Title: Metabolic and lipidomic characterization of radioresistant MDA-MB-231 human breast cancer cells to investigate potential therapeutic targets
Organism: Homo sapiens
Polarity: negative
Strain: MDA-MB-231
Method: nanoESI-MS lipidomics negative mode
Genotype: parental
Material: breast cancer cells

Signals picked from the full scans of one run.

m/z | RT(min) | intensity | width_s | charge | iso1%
1067.5 | 1.00 | 2.8e3 | 3 | - | -
716.7 | 1.00 | 2.1e3 | 3 | - | -
539.1 | 1.00 | 5.0e3 | 5 | - | -
809.5 | 1.00 | 3.2e3 | 2 | - | -
557.2 | 1.00 | 4.4e3 | 2 | - | -
888.7 | 1.00 | 4.1e3 | 3 | - | -
718.7 | 1.00 | 3.0e3 | 1 | - | -
844.4 | 1.00 | 2.3e3 | 8 | - | -
814.4 | 1.00 | 2.2e3 | 11 | - | -
1063.8 | 1.00 | 2.1e3 | 5 | - | -
607.7 | 1.01 | 4.2e3 | 3 | - | -
749.5 | 1.01 | 2.4e3 | 3 | - | -
598.6 | 1.01 | 2.3e3 | 3 | - | -
635.1 | 1.01 | 2.3e3 | 7 | - | -
766.5 | 1.01 | 2.2e3 | 10 | - | -
783.4 | 1.01 | 2.2e3 | 6 | - | -
588.1 | 1.01 | 4.5e3 | 8 | - | -
591.6 | 1.01 | 3.3e3 | 5 | - | -
540.5 | 1.01 | 2.3e3 | 6 | - | -
637.2 | 1.01 | 2.2e3 | 8 | - | -
812.3 | 1.01 | 2.1e3 | 10 | - | -
785.3 | 1.01 | 5.5e3 | 4 | - | -
582.3 | 1.01 | 4.2e3 | 2 | - | -
588.3 | 1.01 | 4.2e3 | 6 | - | -
776.6 | 1.01 | 3.2e3 | 9 | - | -
576.2 | 1.01 | 2.9e3 | 1 | - | -
569.2 | 1.01 | 2.3e3 | 5 | - | -
745.6 | 1.01 | 2.3e3 | 6 | - | -
837.6 | 1.01 | 2.2e3 | 6 | - | -
616.1 | 1.01 | 5.3e3 | 14 | - | -
761.2 | 1.01 | 5.0e3 | 5 | - | -
556.9 | 1.01 | 3.8e3 | 10 | - | -
581.1 | 1.01 | 3.0e3 | 9 | - | -
639.8 | 1.01 | 2.9e3 | 11 | - | -
1067.2 | 1.01 | 2.4e3 | 6 | - | -
596.2 | 1.02 | 5.5e3 | 6 | - | -
565.7 | 1.02 | 5.1e3 | 2 | - | -
577.7 | 1.02 | 5.0e3 | 7 | - | -
594.9 | 1.02 | 4.8e3 | 2 | - | -
718.6 | 1.02 | 3.8e3 | 11 | - | -
833.6 | 1.02 | 3.2e3 | 6 | - | -
790.0 | 1.02 | 3.1e3 | 3 | - | -
634.7 | 1.02 | 2.6e3 | 20 | - | -
624.1 | 1.02 | 2.6e3 | 9 | - | -
1062.6 | 1.02 | 2.2e3 | 14 | - | -
1067.5 | 1.02 | 2.2e3 | 1 | - | -
568.2 | 1.02 | 5.0e3 | 6 | - | -
567.4 | 1.02 | 3.5e3 | 1 | - | -
595.1 | 1.02 | 5.6e3 | 6 | - | -
611.1 | 1.02 | 5.5e3 | 15 | - | -
593.4 | 1.02 | 4.0e3 | 3 | - | -
613.3 | 1.02 | 3.9e3 | 3 | - | -
784.0 | 1.02 | 3.6e3 | 10 | - | -
606.5 | 1.02 | 3.5e3 | 4 | - | -
632.9 | 1.02 | 3.5e3 | 10 | - | -
576.4 | 1.02 | 3.0e3 | 1 | - | -
600.2 | 1.02 | 3.0e3 | 6 | - | -
883.6 | 1.02 | 2.8e3 | 5 | - | -
783.8 | 1.02 | 2.7e3 | 2 | - | -
577.0 | 1.02 | 2.7e3 | 3 | - | -
861.9 | 1.02 | 2.6e3 | 1 | - | -
512.0 | 1.02 | 2.5e3 | 11 | - | -
863.6 | 1.02 | 5.1e3 | 3 | - | -
807.7 | 1.02 | 5.0e3 | 2 | - | -
790.6 | 1.02 | 3.5e3 | 5 | 1 | 71
1066.6 | 1.02 | 2.7e3 | 8 | - | -
775.6 | 1.02 | 2.5e3 | 6 | - | -
1090.6 | 1.02 | 2.4e3 | 3 | - | -
636.9 | 1.02 | 2.2e3 | 2 | - | -
820.5 | 1.02 | 2.1e3 | 3 | - | -
861.7 | 1.02 | 4.1e3 | 6 | - | -
557.4 | 1.02 | 3.5e3 | 2 | - | -
598.4 | 1.02 | 2.8e3 | 5 | - | -
589.5 | 1.02 | 2.8e3 | 5 | - | -
618.9 | 1.02 | 2.1e3 | 8 | - | -
832.9 | 1.02 | 2.1e3 | 2 | - | -
811.0 | 1.03 | 2.7e3 | 5 | - | -
1041.7 | 1.03 | 2.4e3 | 13 | - | -
579.0 | 1.03 | 2.4e3 | 3 | - | -
590.2 | 1.03 | 4.5e3 | 4 | - | -
718.8 | 1.03 | 3.2e3 | 2 | - | -
832.3 | 1.03 | 2.9e3 | 6 | - | -
549.1 | 1.03 | 2.6e3 | 4 | - | -
837.5 | 1.03 | 2.4e3 | 6 | - | -
523.2 | 1.03 | 2.2e3 | 6 | - | -
835.6 | 1.03 | 5.7e3 | 10 | - | -
789.2 | 1.03 | 3.7e3 | 1 | - | -
758.4 | 1.03 | 3.4e3 | 2 | - | -
1064.8 | 1.03 | 2.7e3 | 4 | - | -
816.3 | 1.03 | 2.7e3 | 6 | 1 | 63
1038.6 | 1.03 | 2.5e3 | 5 | - | -
642.1 | 1.03 | 2.2e3 | 7 | - | -
886.7 | 1.03 | 5.4e3 | 2 | - | -
748.5 | 1.03 | 5.2e3 | 7 | - | -
831.3 | 1.03 | 2.9e3 | 13 | - | -
634.1 | 1.03 | 2.4e3 | 6 | - | -
484.1 | 1.03 | 2.2e3 | 7 | - | -
747.4 | 1.03 | 4.8e3 | 1 | - | -
539.4 | 1.03 | 4.7e3 | 4 | - | -
567.0 | 1.03 | 4.3e3 | 12 | - | -
613.5 | 1.03 | 4.0e3 | 3 | - | -
784.1 | 1.03 | 3.9e3 | 15 | - | -
626.2 | 1.03 | 2.7e3 | 6 | - | -
625.2 | 1.03 | 2.3e3 | 3 | - | -
599.1 | 1.03 | 2.2e3 | 6 | - | -
1068.8 | 1.03 | 2.1e3 | 6 | - | -
612.2 | 1.04 | 5.1e3 | 19 | - | -
607.8 | 1.04 | 3.9e3 | 2 | - | -
508.6 | 1.04 | 3.6e3 | 3 | - | -
640.7 | 1.04 | 2.4e3 | 9 | - | -
844.5 | 1.04 | 2.3e3 | 7 | - | -
1063.6 | 1.04 | 2.1e3 | 2 | - | -
789.4 | 1.04 | 5.7e3 | 5 | - | -
613.0 | 1.04 | 4.4e3 | 3 | - | -
835.8 | 1.04 | 4.3e3 | 1 | 1 | 85
1040.5 | 1.04 | 2.9e3 | 3 | - | -
510.3 | 1.04 | 2.8e3 | 9 | - | -
862.6 | 1.04 | 2.8e3 | 4 | - | -
1040.5 | 1.04 | 2.6e3 | 6 | - | -
593.5 | 1.04 | 4.6e3 | 2 | - | -
511.3 | 1.04 | 4.4e3 | 1 | - | -
888.7 | 1.04 | 3.4e3 | 2 | 1 | 77
623.3 | 1.04 | 2.5e3 | 4 | - | -
1064.6 | 1.04 | 2.3e3 | 16 | - | -
582.9 | 1.04 | 5.6e3 | 11 | - | -
774.5 | 1.04 | 2.6e3 | 9 | - | -
746.6 | 1.04 | 2.5e3 | 12 | - | -
716.6 | 1.04 | 2.4e3 | 7 | - | -
805.2 | 1.04 | 2.4e3 | 2 | - | -
886.6 | 1.05 | 4.6e3 | 2 | - | -
808.7 | 1.05 | 3.9e3 | 4 | - | -
560.4 | 1.05 | 3.6e3 | 2 | - | -
581.3 | 1.05 | 3.2e3 | 2 | - | -
642.4 | 1.05 | 2.3e3 | 3 | - | -
777.5 | 1.05 | 2.3e3 | 7 | - | -
888.6 | 1.05 | 4.1e3 | 3 | - | -
819.5 | 1.05 | 2.5e3 | 4 | 1 | 83
746.8 | 1.05 | 2.2e3 | 3 | - | -
590.5 | 1.05 | 3.7e3 | 1 | - | -
1014.1 | 1.05 | 2.5e3 | 1 | - | -
1062.7 | 1.05 | 2.4e3 | 3 | - | -
512.1 | 1.05 | 2.4e3 | 13 | - | -
592.1 | 1.05 | 4.5e3 | 3 | - | -
809.3 | 1.05 | 3.5e3 | 10 | - | -
1066.5 | 1.05 | 2.9e3 | 8 | - | -
622.2 | 1.05 | 2.5e3 | 6 | - | -
844.5 | 1.05 | 2.4e3 | 6 | - | -
624.0 | 1.05 | 2.3e3 | 15 | - | -
721.5 | 1.05 | 2.2e3 | 4 | - | -
558.4 | 1.05 | 4.4e3 | 2 | - | -
836.9 | 1.05 | 3.1e3 | 1 | 1 | 63
1087.0 | 1.05 | 2.4e3 | 11 | - | -
911.6 | 1.05 | 2.2e3 | 4 | - | -
813.6 | 1.05 | 2.2e3 | 6 | - | -
557.0 | 1.06 | 4.2e3 | 5 | - | -
748.3 | 1.06 | 2.8e3 | 2 | - | -
792.7 | 1.06 | 2.1e3 | 1 | - | -
804.9 | 1.06 | 2.1e3 | 1 | - | -
834.6 | 1.06 | 4.3e3 | 5 | - | -
614.0 | 1.06 | 3.8e3 | 11 | - | -
722.5 | 1.06 | 3.1e3 | 4 | - | -
539.9 | 1.06 | 2.8e3 | 4 | - | -
613.5 | 1.06 | 2.7e3 | 2 | - | -
626.4 | 1.06 | 2.3e3 | 2 | - | -
590.1 | 1.06 | 4.3e3 | 8 | - | -
509.5 | 1.06 | 4.2e3 | 2 | - | -
889.6 | 1.06 | 3.2e3 | 6 | - | -
745.6 | 1.06 | 2.6e3 | 11 | - | -
569.2 | 1.06 | 2.5e3 | 9 | - | -
511.1 | 1.06 | 5.0e3 | 4 | - | -
591.2 | 1.06 | 3.5e3 | 8 | - | -
630.9 | 1.06 | 3.1e3 | 6 | - | -
861.6 | 1.06 | 2.9e3 | 4 | - | -
1093.7 | 1.06 | 2.2e3 | 3 | - | -
789.3 | 1.06 | 5.3e3 | 9 | 1 | 69
1065.5 | 1.06 | 2.2e3 | 4 | - | -
1068.6 | 1.06 | 2.2e3 | 3 | - | -
531.0 | 1.06 | 2.1e3 | 1 | - | -
538.1 | 1.07 | 4.7e3 | 6 | - | -
836.5 | 1.07 | 4.3e3 | 2 | - | -
607.0 | 1.07 | 4.0e3 | 7 | - | -
551.2 | 1.07 | 3.8e3 | 7 | - | -
550.1 | 1.07 | 3.7e3 | 9 | - | -
557.9 | 1.07 | 3.3e3 | 8 | - | -
783.4 | 1.07 | 3.0e3 | 4 | - | -
642.1 | 1.07 | 2.5e3 | 4 | - | -
507.1 | 1.07 | 2.4e3 | 6 | - | -
551.2 | 1.07 | 3.5e3 | 9 | - | -
888.7 | 1.07 | 3.1e3 | 1 | - | -
1066.2 | 1.07 | 2.3e3 | 4 | - | -
587.9 | 1.07 | 5.1e3 | 12 | - | -
818.5 | 1.07 | 4.2e3 | 11 | - | -
1040.6 | 1.07 | 3.2e3 | 6 | - | -
718.3 | 1.07 | 2.8e3 | 1 | - | -
861.8 | 1.07 | 2.7e3 | 1 | - | -
766.6 | 1.07 | 2.4e3 | 7 | - | -
864.5 | 1.07 | 4.5e3 | 3 | - | -
889.6 | 1.07 | 3.8e3 | 4 | - | -
591.6 | 1.07 | 3.4e3 | 3 | - | -
614.7 | 1.07 | 2.7e3 | 8 | - | -
791.4 | 1.07 | 2.3e3 | 3 | - | -
641.0 | 1.08 | 2.5e3 | 13 | - | -
810.7 | 1.08 | 2.2e3 | 2 | - | -
640.2 | 1.08 | 2.9e3 | 11 | - | -
624.0 | 1.08 | 2.8e3 | 17 | - | -
605.9 | 1.08 | 2.6e3 | 5 | - | -
581.7 | 1.08 | 2.2e3 | 1 | - | -
750.6 | 1.08 | 2.2e3 | 4 | - | -
818.3 | 1.08 | 3.3e3 | 4 | - | -
631.3 | 1.08 | 2.7e3 | 5 | - | -
1038.0 | 1.08 | 2.5e3 | 20 | 1 | 82
595.3 | 1.08 | 5.5e3 | 4 | - | -
836.5 | 1.08 | 3.5e3 | 4 | - | -
575.7 | 1.08 | 2.7e3 | 5 | - | -
616.0 | 1.08 | 5.2e3 | 10 | - | -
886.6 | 1.08 | 5.0e3 | 2 | - | -
534.5 | 1.08 | 4.7e3 | 1 | - | -
612.7 | 1.08 | 3.6e3 | 1 | - | -
615.3 | 1.08 | 2.6e3 | 1 | - | -
636.8 | 1.08 | 2.2e3 | 7 | - | -
873.4 | 1.08 | 2.2e3 | 2 | - | -
816.4 | 1.08 | 2.1e3 | 6 | 1 | 68
759.1 | 1.09 | 3.9e3 | 16 | - | -
579.2 | 1.09 | 3.1e3 | 6 | - | -
558.7 | 1.09 | 5.7e3 | 3 | - | -
538.1 | 1.09 | 5.0e3 | 2 | - | -
583.8 | 1.09 | 4.3e3 | 2 | - | -
812.5 | 1.09 | 3.0e3 | 8 | 1 | 49
792.4 | 1.09 | 2.3e3 | 9 | - | -
784.2 | 1.09 | 3.6e3 | 15 | - | -
600.1 | 1.09 | 3.6e3 | 9 | - | -
834.1 | 1.09 | 3.3e3 | 11 | - | -
831.5 | 1.09 | 3.3e3 | 2 | 1 | 61
533.1 | 1.09 | 3.1e3 | 11 | - | -
1012.5 | 1.09 | 2.4e3 | 14 | - | -
617.4 | 1.09 | 2.4e3 | 2 | - | -
583.0 | 1.09 | 5.3e3 | 3 | - | -
757.8 | 1.09 | 3.6e3 | 5 | - | -
806.6 | 1.09 | 3.1e3 | 14 | - | -
507.2 | 1.09 | 2.8e3 | 7 | - | -
557.4 | 1.09 | 2.6e3 | 1 | - | -
579.6 | 1.09 | 2.5e3 | 1 | - | -
1095.5 | 1.09 | 2.1e3 | 1 | - | -
813.5 | 1.09 | 2.1e3 | 4 | - | -
886.9 | 1.09 | 4.5e3 | 1 | - | -
582.6 | 1.09 | 4.4e3 | 2 | - | -
888.6 | 1.09 | 3.7e3 | 8 | - | -
616.7 | 1.09 | 3.5e3 | 7 | - | -
864.9 | 1.09 | 2.6e3 | 2 | - | -
533.4 | 1.09 | 2.4e3 | 2 | - | -
838.6 | 1.09 | 2.3e3 | 4 | - | -
1041.6 | 1.09 | 2.2e3 | 1 | - | -
792.5 | 1.09 | 2.1e3 | 4 | - | -
609.9 | 1.10 | 5.7e3 | 13 | - | -
807.5 | 1.10 | 4.6e3 | 3 | - | -
579.2 | 1.10 | 4.5e3 | 4 | - | -
789.1 | 1.10 | 4.4e3 | 2 | - | -
552.2 | 1.10 | 3.2e3 | 8 | - | -
719.6 | 1.10 | 2.9e3 | 9 | - | -
862.6 | 1.10 | 2.6e3 | 7 | - | -
632.4 | 1.10 | 2.4e3 | 3 | - | -
832.5 | 1.10 | 2.4e3 | 4 | - | -
638.3 | 1.10 | 2.3e3 | 7 | - | -
622.4 | 1.10 | 2.3e3 | 23 | - | -
608.0 | 1.10 | 4.6e3 | 3 | - | -
597.2 | 1.10 | 3.4e3 | 9 | - | -
1066.9 | 1.10 | 3.0e3 | 21 | 1 | 46
883.7 | 1.10 | 2.9e3 | 3 | - | -
883.6 | 1.10 | 2.7e3 | 4 | - | -
1069.4 | 1.10 | 2.5e3 | 4 | - | -
773.7 | 1.10 | 2.4e3 | 5 | - | -
507.5 | 1.10 | 2.3e3 | 2 | - | -
819.3 | 1.10 | 2.1e3 | 2 | - | -
576.1 | 1.10 | 4.0e3 | 7 | - | -
600.3 | 1.10 | 2.6e3 | 3 | - | -
551.7 | 1.10 | 2.2e3 | 4 | - | -
747.7 | 1.10 | 5.6e3 | 1 | - | -
578.2 | 1.10 | 5.2e3 | 10 | - | -
609.4 | 1.10 | 5.2e3 | 1 | - | -
810.3 | 1.10 | 3.7e3 | 5 | - | -
632.5 | 1.10 | 3.1e3 | 24 | - | -
567.6 | 1.10 | 3.0e3 | 1 | - | -
718.8 | 1.10 | 2.8e3 | 2 | - | -
719.7 | 1.10 | 2.6e3 | 6 | - | -
775.5 | 1.10 | 2.6e3 | 10 | - | -
835.2 | 1.10 | 2.1e3 | 2 | - | -
592.2 | 1.11 | 5.3e3 | 10 | - | -
557.0 | 1.11 | 4.3e3 | 6 | - | -
607.6 | 1.11 | 3.2e3 | 1 | - | -
634.9 | 1.11 | 2.8e3 | 16 | - | -
818.7 | 1.11 | 2.6e3 | 1 | - | -
636.1 | 1.11 | 2.2e3 | 4 | - | -
835.6 | 1.11 | 5.6e3 | 5 | 1 | 57
807.6 | 1.11 | 5.6e3 | 12 | - | -
580.2 | 1.11 | 4.0e3 | 2 | - | -
762.4 | 1.11 | 3.3e3 | 5 | - | -
773.6 | 1.11 | 2.2e3 | 10 | - | -
834.7 | 1.11 | 3.6e3 | 3 | - | -
534.2 | 1.11 | 3.1e3 | 5 | - | -
774.5 | 1.11 | 2.6e3 | 11 | - | -
750.5 | 1.11 | 2.4e3 | 5 | - | -
865.6 | 1.11 | 2.3e3 | 2 | 1 | 78
582.5 | 1.11 | 5.5e3 | 12 | - | -
616.2 | 1.11 | 5.2e3 | 4 | - | -
578.3 | 1.11 | 4.9e3 | 1 | - | -
886.6 | 1.11 | 4.5e3 | 3 | - | -
642.0 | 1.11 | 2.5e3 | 14 | - | -
556.4 | 1.11 | 2.5e3 | 11 | - | -
718.6 | 1.11 | 4.2e3 | 6 | - | -
861.5 | 1.11 | 4.0e3 | 6 | - | -
533.1 | 1.11 | 3.2e3 | 10 | - | -
567.8 | 1.11 | 3.2e3 | 1 | - | -
833.6 | 1.11 | 2.9e3 | 6 | - | -
512.0 | 1.11 | 2.7e3 | 12 | - | -
630.1 | 1.11 | 2.4e3 | 13 | - | -
1087.1 | 1.11 | 2.1e3 | 1 | - | -
760.8 | 1.12 | 5.6e3 | 3 | - | -
566.6 | 1.12 | 4.9e3 | 2 | - | -
809.1 | 1.12 | 4.0e3 | 13 | - | -
583.6 | 1.12 | 4.0e3 | 3 | - | -
1038.8 | 1.12 | 2.6e3 | 3 | - | -
776.6 | 1.12 | 2.6e3 | 7 | - | -
613.6 | 1.12 | 2.3e3 | 3 | - | -
812.3 | 1.12 | 2.1e3 | 4 | - | -
598.3 | 1.12 | 3.9e3 | 4 | - | -
722.6 | 1.12 | 3.4e3 | 6 | - | -
591.7 | 1.12 | 3.3e3 | 2 | - | -
776.6 | 1.12 | 3.1e3 | 6 | - | -
582.1 | 1.12 | 4.5e3 | 4 | - | -
819.5 | 1.12 | 2.7e3 | 5 | - | -
626.0 | 1.12 | 2.6e3 | 7 | - | -
506.9 | 1.12 | 2.1e3 | 3 | - | -
748.7 | 1.12 | 4.5e3 | 5 | 1 | 55
567.5 | 1.12 | 3.9e3 | 5 | - | -
1041.5 | 1.12 | 2.3e3 | 6 | - | -
590.1 | 1.12 | 4.6e3 | 8 | - | -
606.9 | 1.12 | 4.1e3 | 11 | - | -
591.2 | 1.12 | 3.4e3 | 4 | - | -
617.2 | 1.12 | 3.4e3 | 10 | - | -
630.7 | 1.12 | 3.3e3 | 16 | - | -
606.4 | 1.12 | 3.1e3 | 4 | - | -
630.5 | 1.12 | 2.9e3 | 14 | - | -
719.5 | 1.12 | 2.8e3 | 4 | 1 | 60
831.4 | 1.12 | 2.5e3 | 6 | - | -
1039.5 | 1.12 | 2.2e3 | 8 | - | -
621.2 | 1.12 | 2.1e3 | 9 | - | -
761.7 | 1.13 | 3.7e3 | 2 | - | -
600.1 | 1.13 | 3.4e3 | 8 | 1 | 63
611.7 | 1.13 | 3.2e3 | 2 | - | -
818.2 | 1.13 | 2.7e3 | 1 | - | -
615.1 | 1.13 | 2.6e3 | 3 | - | -
846.5 | 1.13 | 2.2e3 | 2 | - | -
811.5 | 1.13 | 2.1e3 | 13 | - | -
693.6 | 1.13 | 2.1e3 | 4 | - | -
510.3 | 1.13 | 3.7e3 | 10 | - | -
889.5 | 1.13 | 2.8e3 | 3 | - | -
775.7 | 1.13 | 2.8e3 | 2 | - | -
804.5 | 1.13 | 2.5e3 | 8 | - | -
607.9 | 1.13 | 4.0e3 | 1 | - | -
806.8 | 1.13 | 3.5e3 | 16 | - | -
593.4 | 1.13 | 3.5e3 | 8 | - | -
614.0 | 1.13 | 3.3e3 | 12 | - | -
597.3 | 1.13 | 3.3e3 | 14 | - | -
757.7 | 1.13 | 3.1e3 | 4 | - | -
1065.2 | 1.13 | 2.8e3 | 10 | - | -
750.6 | 1.13 | 2.7e3 | 4 | - | -
821.6 | 1.13 | 2.1e3 | 12 | - | -
612.9 | 1.14 | 4.3e3 | 8 | - | -
861.8 | 1.14 | 4.2e3 | 1 | 1 | 54
581.4 | 1.14 | 2.5e3 | 8 | - | -
1042.3 | 1.14 | 2.2e3 | 6 | - | -
578.2 | 1.14 | 4.8e3 | 1 | - | -
758.5 | 1.14 | 4.2e3 | 5 | - | -
783.3 | 1.14 | 2.6e3 | 5 | - | -
911.6 | 1.14 | 2.3e3 | 8 | - | -
539.7 | 1.14 | 2.2e3 | 2 | - | -
539.2 | 1.14 | 4.9e3 | 6 | - | -
758.1 | 1.14 | 4.1e3 | 11 | - | -
833.5 | 1.14 | 3.8e3 | 5 | - | -
762.4 | 1.14 | 3.3e3 | 5 | - | -
1064.9 | 1.14 | 2.2e3 | 8 | - | -
845.6 | 1.14 | 2.1e3 | 3 | - | -
636.1 | 1.14 | 2.1e3 | 5 | - | -
576.2 | 1.14 | 4.5e3 | 10 | - | -
861.7 | 1.14 | 3.2e3 | 3 | 1 | 71
642.6 | 1.14 | 2.3e3 | 2 | - | -
599.2 | 1.14 | 2.2e3 | 8 | - | -
808.1 | 1.14 | 5.7e3 | 11 | - | -
556.9 | 1.14 | 3.9e3 | 7 | - | -
580.2 | 1.14 | 3.7e3 | 7 | - | -
883.7 | 1.14 | 3.2e3 | 2 | 1 | 43
838.4 | 1.14 | 2.2e3 | 5 | - | -
568.2 | 1.15 | 5.5e3 | 7 | - | -
886.7 | 1.15 | 5.3e3 | 3 | - | -
511.1 | 1.15 | 5.2e3 | 6 | - | -
594.9 | 1.15 | 3.6e3 | 3 | - | -
508.4 | 1.15 | 2.6e3 | 2 | - | -
791.4 | 1.15 | 2.3e3 | 10 | - | -
560.1 | 1.15 | 4.3e3 | 19 | - | -
552.3 | 1.15 | 3.1e3 | 4 | - | -
